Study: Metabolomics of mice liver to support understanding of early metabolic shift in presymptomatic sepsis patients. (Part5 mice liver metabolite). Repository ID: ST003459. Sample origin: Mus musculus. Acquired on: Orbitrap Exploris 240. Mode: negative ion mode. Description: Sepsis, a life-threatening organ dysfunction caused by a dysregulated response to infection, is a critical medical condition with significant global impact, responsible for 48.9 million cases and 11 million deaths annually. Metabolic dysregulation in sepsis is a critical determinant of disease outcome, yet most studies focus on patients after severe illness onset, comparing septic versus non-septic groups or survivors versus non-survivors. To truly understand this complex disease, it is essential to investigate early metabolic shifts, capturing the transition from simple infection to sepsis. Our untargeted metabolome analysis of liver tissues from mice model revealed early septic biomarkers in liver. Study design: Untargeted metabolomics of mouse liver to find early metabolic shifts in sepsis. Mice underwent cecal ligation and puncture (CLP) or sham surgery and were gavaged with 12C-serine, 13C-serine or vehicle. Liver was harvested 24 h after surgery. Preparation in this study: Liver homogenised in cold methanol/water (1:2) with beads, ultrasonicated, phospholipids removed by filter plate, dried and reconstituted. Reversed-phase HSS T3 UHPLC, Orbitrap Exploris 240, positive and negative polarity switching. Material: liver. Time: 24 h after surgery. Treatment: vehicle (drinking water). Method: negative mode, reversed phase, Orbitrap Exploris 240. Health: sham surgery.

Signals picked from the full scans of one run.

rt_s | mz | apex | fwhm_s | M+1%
144 | 115.004 | 3.3e4 | 5 | -
145 | 295.903 | 3.5e4 | 5 | -
145 | 285.874 | 3.3e4 | 5 | -
147 | 102.934 | 7.8e4 | 11 | -
147 | 439.096 | 3.9e4 | 5 | -
149 | 111.020 | 1.7e5 | 2 | 12
149 | 306.077 | 1.9e5 | 4 | 11
149 | 145.941 | 4.3e4 | 13 | -
150 | 461.795 | 3.4e4 | 28 | -
151 | 123.878 | 1.2e5 | 39 | -
151 | 165.844 | 7.7e4 | 27 | -
151 | 145.881 | 7.1e4 | 109 | -
151 | 210.879 | 6.2e4 | 17 | -
151 | 230.843 | 5.8e4 | 37 | -
152 | 100.934 | 2.1e5 | 6 | -
152 | 238.875 | 1.3e5 | 109 | -
152 | 143.884 | 1.0e5 | 40 | -
152 | 148.879 | 1.0e5 | 125 | -
152 | 228.846 | 7.9e4 | 17 | -
152 | 283.856 | 7.8e4 | 17 | -
152 | 203.844 | 4.0e4 | 18 | -
153 | 213.873 | 1.2e5 | 109 | -
153 | 189.871 | 1.4e5 | 110 | -
153 | 177.845 | 3.3e4 | 10 | -
156 | 85.947 | 1.0e5 | 3 | -
156 | 119.908 | 8.7e4 | 3 | -
156 | 101.934 | 5.3e4 | 2 | -
156 | 163.897 | 3.6e4 | 4 | -
158 | 228.968 | 2.0e5 | 4 | -
158 | 217.931 | 9.9e4 | 4 | -
158 | 300.903 | 9.7e4 | 5 | -
158 | 345.966 | 9.0e4 | 4 | -
158 | 309.989 | 8.2e4 | 4 | -
158 | 292.871 | 6.8e4 | 5 | -
158 | 373.890 | 6.2e4 | 4 | -
158 | 275.907 | 5.3e4 | 5 | -
158 | 253.909 | 4.8e4 | 3 | -
158 | 260.934 | 4.3e4 | 4 | -
158 | 312.911 | 4.3e4 | 4 | -
158 | 255.906 | 3.8e4 | 2 | -
158 | 385.891 | 3.6e4 | 4 | -
158 | 250.905 | 3.5e4 | 4 | -
158 | 322.940 | 3.5e4 | 4 | -
159 | 288.877 | 2.0e5 | 5 | -
159 | 290.874 | 1.7e5 | 5 | -
159 | 218.939 | 1.7e5 | 4 | -
159 | 298.906 | 1.5e5 | 4 | -
159 | 227.960 | 9.5e4 | 5 | -
159 | 262.015 | 8.1e4 | 4 | -
159 | 244.963 | 7.3e4 | 5 | -
159 | 234.934 | 6.6e4 | 5 | -
159 | 256.894 | 6.5e4 | 4 | -
159 | 290.010 | 6.1e4 | 4 | -
159 | 208.910 | 5.7e4 | 4 | -
159 | 220.936 | 4.8e4 | 5 | -
159 | 244.004 | 4.3e4 | 4 | -
163 | 129.867 | 1.7e5 | 111 | -
163 | 148.919 | 5.8e4 | 147 | -
163 | 267.887 | 3.9e4 | 13 | -
164 | 258.182 | 9.7e4 | 5 | -
164 | 155.910 | 5.8e4 | 111 | -
164 | 240.872 | 5.3e4 | 71 | -
164 | 119.908 | 4.9e4 | 7 | -
164 | 315.864 | 3.7e4 | 82 | -
168 | 102.934 | 7.5e4 | 19 | -
171 | 325.900 | 4.0e4 | 4 | -
171 | 253.965 | 3.3e4 | 4 | -
171 | 320.961 | 3.2e4 | 5 | -
172 | 291.920 | 1.0e5 | 4 | -
172 | 310.932 | 8.6e4 | 5 | -
172 | 365.942 | 7.4e4 | 4 | -
172 | 285.931 | 7.0e4 | 4 | -
172 | 375.971 | 4.9e4 | 4 | -
172 | 323.903 | 4.4e4 | 4 | -
172 | 295.959 | 4.3e4 | 5 | -
174 | 257.043 | 5.7e4 | 5 | -
176 | 352.853 | 7.6e4 | 83 | -
177 | 173.876 | 3.4e4 | 42 | -
179 | 119.908 | 4.0e4 | 14 | -
180 | 102.934 | 7.6e4 | 7 | -
183 | 245.114 | 1.2e5 | 5 | -
184 | 226.900 | 7.9e4 | 121 | -
186 | 187.109 | 1.6e5 | 5 | 8
186 | 145.941 | 4.6e4 | 14 | -
186 | 104.929 | 3.8e4 | 118 | -
187 | 98.907 | 3.6e4 | 19 | -
187 | 654.720 | 3.5e4 | 24 | -
191 | 317.937 | 7.8e4 | 4 | -
191 | 319.934 | 5.5e4 | 4 | -
191 | 327.965 | 5.0e4 | 4 | -
193 | 466.792 | 4.0e4 | 123 | -
194 | 145.941 | 4.8e4 | 4 | -
195 | 455.787 | 4.2e4 | 80 | -
197 | 102.934 | 7.8e4 | 11 | -
201 | 242.078 | 5.4e4 | 5 | -
202 | 169.907 | 6.9e4 | 122 | -
203 | 141.913 | 6.2e4 | 136 | -
204 | 219.863 | 2.0e5 | 109 | -
204 | 144.923 | 1.4e5 | 10 | 9
204 | 293.885 | 1.2e5 | 68 | -
